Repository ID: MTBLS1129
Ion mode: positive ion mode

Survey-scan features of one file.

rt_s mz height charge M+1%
203 732.161 8.2e3 - -
203 586.135 6.9e3 - -
203 575.315 6.6e3 - -
203 742.144 5.9e3 - -
203 491.275 5.6e3 3 54
203 718.391 5.5e3 2 136
203 574.917 5.3e3 - -
203 944.869 5.0e3 3 178
203 988.851 5.0e3 - -
203 491.101 4.6e3 3 124
203 596.716 4.2e3 - -
203 585.931 3.9e3 - -
203 581.530 3.8e3 - -
203 575.522 3.8e3 - -
203 566.562 3.5e3 - -
203 755.384 3.4e3 - -
203 968.547 2.3e4 3 162
203 589.729 1.8e4 - -
203 732.660 1.3e4 - -
203 589.926 9.4e3 - -
203 981.195 8.7e3 3 170
203 746.136 7.5e3 - -
203 741.894 5.9e3 - -
203 581.737 5.8e3 - -
203 586.527 5.4e3 - -
203 581.940 5.4e3 - -
203 812.140 5.0e3 - -
203 919.853 4.9e3 3 161
203 737.400 4.5e3 - -
203 989.185 3.9e3 - -
203 975.872 3.9e3 3 167
203 812.462 3.8e3 - -
203 690.406 3.6e3 2 53
203 994.178 3.6e3 3 93
204 723.704 1.4e4 3 118
204 594.930 9.5e3 1 45
204 594.727 8.2e3 - -
204 920.183 8.1e3 1 24
204 716.153 6.4e3 - -
204 586.328 6.1e3 - -
204 596.917 6.0e3 - -
204 977.876 5.5e3 3 152
204 595.323 4.7e3 - -
204 715.904 4.4e3 2 119
204 743.902 3.6e3 - -
204 552.518 3.5e3 - -
204 811.793 3.4e3 1 59
204 830.564 3.3e3 - -
204 426.194 3.3e3 - -
204 425.185 2.2e4 - -
204 734.422 1.6e4 - -
204 567.807 1.1e4 1 18
204 743.400 1.0e4 - -
204 427.183 8.3e3 1 20
204 279.092 7.8e3 - -
204 743.153 5.8e3 2 143
204 756.733 5.5e3 3 135
204 447.168 4.6e3 - -
204 749.910 4.4e3 - -
204 552.774 3.5e3 - -
204 739.399 3.1e3 2 63
204 584.354 1.8e4 3 85
204 584.687 1.7e4 - -
204 603.334 1.7e4 - -
204 568.057 1.6e4 2 36
204 753.910 1.5e4 2 144
204 992.228 1.4e4 3 154
204 568.306 1.3e4 - -
204 603.936 1.3e4 - -
204 750.166 8.9e3 2 49
204 763.649 5.9e3 2 54
204 722.660 5.5e3 - -
204 759.650 5.2e3 - -
204 999.881 5.1e3 - -
204 503.110 4.7e3 3 48
204 268.087 4.7e3 - -
204 759.906 4.5e3 1 73
204 611.119 4.3e3 - -
204 611.319 4.2e3 - -
204 600.540 4.2e3 - -
204 502.943 4.2e3 2 54
204 722.158 3.6e3 - -
204 876.020 3.6e3 - -
205 603.735 2.2e4 - -
205 750.412 8.6e3 - -
205 722.409 7.1e3 2 58
205 604.127 6.1e3 - -
205 757.412 4.8e3 - -
205 287.138 3.8e3 - -
205 751.422 1.1e4 2 141
205 609.134 6.6e3 - -
205 653.944 6.4e3 - -
205 761.161 5.6e3 2 66
205 600.331 5.2e3 - -
205 609.332 4.7e3 - -
205 761.415 4.1e3 - -
205 218.974 4.1e3 - -
205 654.742 4.0e3 - -
205 751.671 1.7e4 2 46
205 654.143 1.4e4 - -
205 545.288 8.9e3 3 69
205 545.453 8.6e3 - -
205 654.540 8.5e3 - -
205 653.937 7.1e3 - -
205 545.118 4.5e3 - -
205 817.680 3.6e3 - -
205 609.532 3.4e3 - -
206 203.063 1.5e4 - -
206 654.342 1.3e4 - -
206 817.421 3.8e3 2 74
206 255.010 3.5e3 - -
206 115.960 3.2e3 - -
206 805.389 1.0e4 - -
206 805.189 8.0e3 - -
206 805.786 5.6e3 - -
206 202.013 4.5e3 - -
206 540.841 3.5e3 2 66
206 678.522 3.5e3 3 91
206 805.587 6.7e3 - -
207 177.954 6.2e3 - -
207 759.193 6.0e3 - -
207 758.996 5.2e3 - -
207 759.402 5.1e3 - -
207 587.330 3.1e3 3 103
207 255.942 1.2e4 - -
207 488.754 4.6e3 - -
207 126.994 4.6e3 - -
207 632.831 4.2e3 - -
207 632.667 3.9e3 3 95
207 956.510 3.3e3 2 105
207 759.582 3.3e3 - -
207 488.502 8.1e3 - -
207 650.662 6.6e3 3 94
208 522.809 8.8e3 2 56
208 648.752 4.6e3 - -
208 287.138 3.7e3 - -
208 304.962 3.7e3 - -
208 474.355 1.1e4 1 33
208 469.263 9.2e3 3 119
208 563.523 8.0e3 - -
208 778.925 6.2e3 2 53
208 648.338 3.5e3 - -
208 563.119 1.8e4 - -
208 769.444 1.5e4 2 51
208 769.687 1.5e4 - -
208 563.323 1.5e4 - -
208 562.916 1.3e4 - -
208 703.647 1.1e4 2 44
208 769.192 9.2e3 1 46
208 563.517 8.5e3 - -
208 469.271 8.4e3 3 130
208 703.388 7.1e3 2 113
208 648.542 5.9e3 - -
208 623.344 5.7e3 - -
208 779.176 5.2e3 - -
208 570.707 3.8e3 - -
208 563.721 3.7e3 - -
208 518.749 3.5e3 2 75
208 623.144 3.3e3 - -
209 469.438 1.2e4 3 55
209 304.248 1.1e4 1 15
209 292.119 1.0e4 - -
209 519.002 3.5e3 - -
209 229.139 9.9e3 - -
209 279.092 8.7e3 - -
209 776.442 4.2e3 2 59
209 776.696 3.9e3 - -
209 323.137 3.9e3 - -
209 654.857 7.1e3 2 82
209 806.065 3.2e3 - -
209 806.729 3.2e3 - -
210 331.207 1.0e4 1 15
210 98.983 4.5e3 - -
210 154.989 3.4e3 - -
210 278.027 3.2e3 - -
211 218.974 4.4e3 - -
211 762.403 4.1e3 - -
211 940.521 3.6e3 - -
211 198.940 1.8e4 - -
211 316.052 1.6e4 - -
211 188.919 1.5e4 - -
211 273.952 6.9e3 - -
211 280.094 6.2e3 - -
211 77.038 5.7e3 - -
211 100.110 4.4e3 - -
211 733.586 5.1e3 - -
211 256.954 4.0e3 - -
212 557.472 4.1e3 - -
212 557.673 3.3e3 - -
212 255.943 1.6e4 - -
212 622.924 1.0e4 - -
212 623.124 9.1e3 - -
212 623.325 5.7e3 - -
212 697.377 3.9e3 3 82
212 623.522 3.2e3 - -
212 177.157 7.1e3 - -
212 622.720 5.5e3 - -
212 296.130 5.1e3 - -
212 147.035 4.9e3 - -
212 736.407 3.6e3 - -
